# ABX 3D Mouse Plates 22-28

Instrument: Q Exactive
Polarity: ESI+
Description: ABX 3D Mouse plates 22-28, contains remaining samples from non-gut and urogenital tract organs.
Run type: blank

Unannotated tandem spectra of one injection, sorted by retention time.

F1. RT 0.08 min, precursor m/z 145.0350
84.9596/1065,97.0075/580,121.9660/1189,122.0191/9999

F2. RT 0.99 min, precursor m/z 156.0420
72.9374/2895,74.0969/1296,90.9480/501,96.9376/1295,102.9484/554,113.9635/4455,114.9477/392,114.9648/435,115.9637/702,130.0630/698,131.9746/1248,132.9589/1247,150.9693/406,156.0419/9999

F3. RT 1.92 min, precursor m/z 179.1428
58.0656/425,60.0321/186,76.9495/245,97.9909/215,102.9478/355,119.0490/1400,155.9743/952,174.9845/1864,179.1426/9999

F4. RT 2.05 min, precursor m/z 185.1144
58.9030/346,84.9597/5903,93.0371/509,102.9703/821,120.9644/471,162.0067/1709,163.1150/2059,185.1147/9999

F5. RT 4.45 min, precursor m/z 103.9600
62.9294/9999

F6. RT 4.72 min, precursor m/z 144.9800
62.9294/1705,103.9554/1276,121.9660/9999,144.9819/516

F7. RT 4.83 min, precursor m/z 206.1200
58.0654/1167,115.9640/9999,123.0434/422,133.9744/2342,156.9908/538,165.9911/562,184.0016/1438,189.0902/570,206.1161/2539

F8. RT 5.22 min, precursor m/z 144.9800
62.9294/1896,103.9554/1250,121.9659/9999,144.9819/471

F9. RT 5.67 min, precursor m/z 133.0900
62.9294/632,64.9276/9999,89.0019/1743,89.0597/2771,90.0008/399,98.0072/685,105.9543/301,110.0608/332,117.9590/555,118.9673/481,122.9695/427,123.9643/7709

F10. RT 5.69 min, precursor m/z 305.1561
51.0775/398,58.0659/394,90.9763/601,91.0538/434,167.9939/1055,180.1573/504,305.1566/9999

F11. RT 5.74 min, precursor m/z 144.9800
62.9294/1881,103.9554/1378,121.9660/9999,144.9819/502

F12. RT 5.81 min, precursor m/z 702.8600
90.9766/5624,158.9640/6454,226.9514/9999,294.9379/437,362.9264/1449

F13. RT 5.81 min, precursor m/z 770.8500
90.9766/5385,158.9641/6191,226.9515/9999,294.9389/376,362.9258/1471,430.9142/392

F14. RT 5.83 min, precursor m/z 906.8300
90.9766/4914,158.9642/5800,226.9515/9999,362.9254/1306,430.9119/742

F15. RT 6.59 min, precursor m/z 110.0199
69.9343/1348,72.9373/400,77.9989/1867,87.0041/9999,88.0042/1053,96.0092/732,97.0093/461,105.0032/316

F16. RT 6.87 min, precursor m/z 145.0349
55.9348/355,62.9294/1186,84.9597/1222,90.9476/440,97.0075/518,103.9554/649,104.0085/401,118.9673/377,121.9660/5654,122.0190/9999,126.9553/445

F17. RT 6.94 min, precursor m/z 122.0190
60.9867/277,62.9294/735,72.9373/831,78.9969/472,80.9302/106,80.9450/350,90.9478/352,97.0074/1907,99.0032/344,104.0081/406,113.9633/101,116.9659/761,120.0234/69,122.0190/9999

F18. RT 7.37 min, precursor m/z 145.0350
84.9598/1423,97.0077/675,104.0086/365,121.9661/1357,122.0191/9999,126.9552/326,145.0349/309

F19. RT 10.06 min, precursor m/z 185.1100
66.9975/660,84.9598/9999,102.9698/1236,120.9646/1420,143.9970/1440,162.0072/1247,163.1150/1588

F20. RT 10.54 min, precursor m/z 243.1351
63.0630/238,93.9471/276,113.9636/296,115.9639/265,116.9716/346,135.0313/232,141.8965/256,143.0549/249,155.9435/293,209.8838/340,210.8826/387,233.9003/1276,237.8786/357,243.1355/9999

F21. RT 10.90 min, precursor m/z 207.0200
115.9640/9999,116.9720/690,133.9744/2763,165.1137/743,165.9910/954,184.0013/1099

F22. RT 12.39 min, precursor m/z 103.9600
61.9282/325,62.9294/9999

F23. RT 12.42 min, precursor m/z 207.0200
115.9639/9999,116.9719/304,133.9744/2514,156.9906/306,165.9905/779,184.0012/1373

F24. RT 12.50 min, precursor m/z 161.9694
87.9559/9999

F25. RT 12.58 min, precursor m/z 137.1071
109.0761/511,137.1071/9999

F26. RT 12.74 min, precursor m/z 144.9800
62.9294/1781,103.9554/1156,121.9660/9999,144.9819/465

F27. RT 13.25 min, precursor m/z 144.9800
62.9294/1882,103.9554/1288,121.9660/9999,144.9818/455

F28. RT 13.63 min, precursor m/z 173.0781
59.0496/386,108.8589/416,132.0811/846,173.0783/9999

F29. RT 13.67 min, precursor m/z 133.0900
62.9296/450,64.9275/9999,89.0020/2055,89.0599/2478,90.0008/1063,98.0070/569,105.9540/470,110.0597/379,117.9592/481,118.9672/1363,123.9642/7319

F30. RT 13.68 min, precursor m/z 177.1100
50.0796/671,89.0595/3784,128.8295/719,136.0865/1544,177.1131/9999

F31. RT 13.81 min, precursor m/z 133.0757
62.9294/868,64.9276/9999,105.9536/1143,110.0600/1074,122.9696/518,123.9642/9511,133.0759/4751

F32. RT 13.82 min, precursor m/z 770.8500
90.9765/5571,158.9640/6205,226.9514/9999,294.9385/525,362.9257/1379,430.9131/449

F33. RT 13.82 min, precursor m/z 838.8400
90.9765/4809,158.9639/5576,226.9513/9999,294.9382/368,362.9265/1647,430.9124/978

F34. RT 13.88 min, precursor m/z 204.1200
72.9373/594,112.9664/565,113.9636/9999,122.0711/649,131.9741/3208,146.0713/337,154.9900/951,162.1023/311,163.0981/555,187.0985/620

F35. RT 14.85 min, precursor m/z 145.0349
55.9348/380,62.9294/1119,72.9374/365,84.9597/1346,90.9475/496,97.0074/580,103.9553/713,104.0085/376,118.9673/370,121.9659/5800,122.0190/9999,126.9557/572

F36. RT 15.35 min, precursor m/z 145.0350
84.9597/1378,97.0077/648,104.0086/432,121.9661/1228,122.0191/9999
